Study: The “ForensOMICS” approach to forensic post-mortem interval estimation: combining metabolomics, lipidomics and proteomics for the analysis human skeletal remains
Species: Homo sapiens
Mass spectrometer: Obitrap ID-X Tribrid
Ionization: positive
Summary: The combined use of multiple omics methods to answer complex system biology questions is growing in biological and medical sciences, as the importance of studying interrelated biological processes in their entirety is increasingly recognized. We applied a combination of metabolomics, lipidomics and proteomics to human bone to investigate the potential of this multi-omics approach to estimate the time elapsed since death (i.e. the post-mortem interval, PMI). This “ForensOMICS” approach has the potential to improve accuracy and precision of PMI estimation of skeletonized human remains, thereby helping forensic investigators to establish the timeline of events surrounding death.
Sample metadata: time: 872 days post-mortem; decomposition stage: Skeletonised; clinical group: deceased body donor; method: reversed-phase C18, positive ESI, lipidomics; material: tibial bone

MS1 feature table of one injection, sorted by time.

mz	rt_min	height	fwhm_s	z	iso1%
795.6530	7.55	7.7e5	18	-	-
1027.7757	7.55	7.4e5	23	-	-
798.6072	7.55	7.3e5	16	-	-
819.5106	7.55	6.4e5	5	-	-
612.4268	7.55	6.3e5	9	-	-
807.6532	7.55	6.1e5	4	-	-
607.7639	7.55	8.7e5	29	-	-
714.5865	7.55	6.8e5	6	-	-
799.6085	7.55	6.0e5	8	-	-
700.5711	7.56	2.2e6	5	1	56
519.0426	7.56	1.3e6	19	-	-
508.3258	7.56	7.7e5	5	-	-
818.6495	7.57	1.4e6	6	1	51
698.5926	7.57	9.4e5	4	-	-
506.3932	7.57	7.0e5	18	-	-
747.5666	7.57	6.5e5	14	-	-
776.5720	7.57	6.2e5	8	-	-
790.6191	7.58	1.2e6	7	-	-
712.5721	7.58	1.1e6	8	1	52
1010.8207	7.58	9.5e5	10	-	-
922.6837	7.58	8.0e5	34	-	-
557.4441	7.58	7.9e5	10	-	-
983.7165	7.58	6.8e5	16	-	-
563.4676	7.59	6.4e5	3	-	-
750.5879	7.62	6.2e5	8	-	-
592.4194	7.63	1.8e6	13	-	-
808.5824	7.63	1.4e6	6	-	-
809.6537	7.63	1.4e6	5	-	-
801.5837	7.63	8.6e5	15	-	-
782.6123	7.64	1.4e6	21	-	-
755.6214	7.64	6.4e5	6	-	-
917.7248	7.65	2.8e6	25	-	-
748.5830	7.65	1.8e6	5	1	50
794.6493	7.65	1.6e6	22	-	-
888.6911	7.65	1.4e6	12	-	-
997.7710	7.65	9.1e5	18	-	-
841.6573	7.65	6.8e5	20	-	-
738.5877	7.66	1.4e6	11	1	51
852.6531	7.66	9.7e5	18	-	-
823.6841	7.66	5.6e5	18	-	-
597.7506	7.67	7.2e5	17	-	-
866.6691	7.67	6.5e5	6	-	-
582.5091	7.69	1.5e6	10	-	-
651.4559	7.69	9.6e5	17	-	-
822.6815	7.69	9.0e5	17	-	-
875.7132	7.70	1.0e6	6	-	-
710.5928	7.70	8.9e5	6	1	53
874.7124	7.70	8.0e5	31	-	-
1045.7855	7.70	8.0e5	20	1	81
987.7499	7.70	6.6e5	12	-	-
841.5229	7.70	5.7e5	4	-	-
624.4555	7.71	1.8e6	24	-	-
806.6135	7.71	1.4e6	5	1	49
700.5698	7.71	1.3e6	5	-	-
709.9472	7.71	1.0e6	11	-	-
1068.8628	7.71	1.0e6	3	1	72
856.6798	7.71	9.8e5	9	-	-
672.5255	7.71	9.2e5	3	-	-
829.6583	7.71	7.5e5	6	-	-
656.5308	7.71	7.5e5	10	-	-
439.3826	7.71	7.0e5	24	-	-
363.3108	7.71	6.2e5	21	-	-
584.4368	7.71	5.8e5	6	-	-
993.7453	7.71	2.8e6	13	-	-
1125.8267	7.71	2.8e6	3	-	-
968.8064	7.71	2.8e6	18	1	35
942.7393	7.71	2.7e6	10	-	-
920.6873	7.71	2.6e6	3	-	-
915.6896	7.71	2.5e6	12	-	-
1008.7380	7.71	2.4e6	7	-	-
832.6341	7.71	2.2e6	12	1	56
1140.8180	7.71	2.2e6	7	-	-
905.6940	7.71	2.1e6	8	-	-
1040.8317	7.71	2.1e6	13	1	73
876.6596	7.71	2.1e6	25	1	59
1184.8443	7.71	2.1e6	3	-	-
1042.8447	7.71	1.9e6	8	1	49
1097.7954	7.71	1.8e6	3	-	-
994.8223	7.71	1.8e6	21	-	-
966.7150	7.71	1.7e6	33	-	-
815.0768	7.71	1.5e6	3	-	-
729.5957	7.71	1.2e6	3	-	-
1019.7686	7.71	1.2e6	23	-	-
914.7063	7.71	1.1e6	7	-	-
820.6656	7.71	1.1e6	16	-	-
900.7288	7.71	1.1e6	7	-	-
714.5873	7.71	1.1e6	7	-	-
840.6891	7.71	1.0e6	31	-	-
887.7314	7.71	9.8e5	8	-	-
703.5396	7.71	8.6e5	14	-	-
889.6900	7.71	8.5e5	17	-	-
1007.8298	7.71	8.5e5	4	-	-
745.6225	7.71	8.4e5	3	-	-
598.0855	7.71	7.9e5	18	-	-
778.6183	7.71	7.8e5	7	-	-
775.9856	7.71	7.3e5	15	-	-
768.5964	7.71	7.1e5	19	-	-
968.1654	7.71	7.0e5	5	-	-
596.5094	7.71	6.3e5	14	-	-
827.6412	7.71	6.2e5	4	-	-
538.0112	7.71	5.6e5	5	-	-
651.1214	7.73	8.0e5	13	-	-
583.5767	7.73	7.5e5	4	-	-
616.9596	7.74	1.1e6	30	-	-
1076.0306	7.74	1.0e6	4	1	68
668.9840	7.74	9.4e5	8	-	-
800.6499	7.74	6.6e5	5	-	-
698.5927	7.75	1.1e6	8	-	-
1098.0122	7.75	7.2e5	3	-	-
523.0012	7.75	5.8e5	7	-	-
610.1839	7.76	2.2e6	4	1	49
842.7066	7.76	1.2e6	7	-	-
820.6286	7.76	8.9e5	9	-	-
853.6557	7.76	7.4e5	42	-	-
731.5428	7.76	6.8e5	7	-	-
736.6084	7.77	1.7e6	6	1	59
970.7624	7.77	1.5e6	4	-	-
866.6691	7.77	8.5e5	9	-	-
594.5089	7.77	8.4e5	3	-	-
578.4129	7.78	1.1e6	8	-	-
781.6667	7.78	1.1e6	4	-	-
566.4778	7.78	9.0e5	3	-	-
886.7243	7.78	8.6e5	29	-	-
1038.7764	7.78	7.8e5	15	-	-
924.6405	7.78	7.1e5	15	-	-
947.6928	7.78	7.1e5	13	-	-
508.3261	7.78	5.9e5	7	-	-
769.6351	7.78	5.8e5	4	-	-
998.8215	7.79	2.3e6	13	1	73
754.6159	7.79	2.3e6	11	1	44
782.6499	7.79	2.0e6	11	-	-
764.6031	7.79	1.5e6	6	1	41
810.6811	7.79	1.5e6	8	1	53
748.5829	7.79	1.2e6	5	1	53
1052.8676	7.79	8.9e5	23	-	-
753.6380	7.79	8.0e5	7	-	-
757.0356	7.79	6.8e5	8	-	-
363.3107	7.79	6.4e5	7	-	-
903.7449	7.79	6.3e5	9	-	-
808.6284	7.80	2.2e6	21	1	43
1027.8547	7.80	6.9e5	10	-	-
740.6029	7.81	1.1e6	8	1	48
1030.7935	7.81	9.1e5	31	-	-
871.6643	7.81	8.1e5	17	-	-
713.0097	7.81	7.8e5	7	-	-
552.3516	7.81	6.6e5	7	-	-
752.6383	7.81	6.5e5	5	-	-
812.6187	7.82	8.5e5	22	-	-
873.6789	7.82	7.8e5	12	-	-
995.8295	7.82	7.1e5	18	-	-
757.5575	7.83	6.8e5	6	-	-
537.6763	7.84	5.7e5	9	-	-
780.6342	7.85	2.9e6	7	1	45
834.6444	7.85	2.7e6	6	1	43
564.5346	7.85	1.6e6	6	1	51
724.6080	7.85	1.4e6	9	-	-
807.6817	7.85	1.0e6	7	-	-
534.3871	7.85	9.6e5	16	-	-
554.0593	7.85	9.3e5	32	-	-
779.6517	7.85	8.2e5	6	-	-
813.6202	7.85	7.7e5	5	-	-
1053.8717	7.85	6.5e5	7	-	-
1024.8366	7.85	2.5e6	15	-	-
774.6002	7.85	1.8e6	5	1	61
1026.8496	7.85	1.7e6	13	-	-
558.4167	7.85	1.0e6	34	-	-
546.5241	7.85	9.1e5	5	-	-
628.4628	7.85	5.9e5	15	-	-
808.6665	7.87	2.2e6	9	-	-
900.6972	7.87	1.3e6	7	-	-
940.7174	7.87	7.2e5	8	-	-
898.6845	7.87	7.0e5	7	-	-
1010.7482	7.87	7.0e5	15	-	-
846.6813	7.87	5.8e5	3	-	-
784.6289	7.88	2.7e6	11	1	54
1025.8404	7.88	1.8e6	13	-	-
1029.7912	7.88	1.0e6	11	-	-
836.6974	7.88	8.9e5	11	-	-
646.9700	7.88	6.0e5	11	-	-
665.7967	7.90	5.7e5	7	-	-
738.5492	7.91	8.0e5	7	-	-
583.4097	7.91	7.7e5	24	-	-
612.7609	7.91	7.5e5	6	-	-
607.3898	7.91	6.1e5	5	-	-
722.5262	7.92	1.6e6	7	-	-
554.3921	7.94	8.7e5	3	-	-
528.4061	7.94	7.3e5	15	-	-
452.3586	7.94	5.7e5	12	-	-
723.5303	7.95	1.1e6	5	-	-
672.5397	7.95	1.1e6	3	-	-
598.0855	7.95	7.4e5	5	-	-
735.0228	7.95	7.2e5	15	-	-
643.9077	7.95	6.8e5	9	-	-
665.9208	7.95	5.7e5	7	-	-
722.5944	7.96	1.4e6	12	-	-
706.4944	7.96	1.3e6	6	-	-
707.4939	7.96	1.2e6	6	-	-
687.9337	7.96	1.1e6	7	-	-
753.9726	7.96	1.0e6	7	-	-
731.9601	7.96	1.0e6	6	-	-
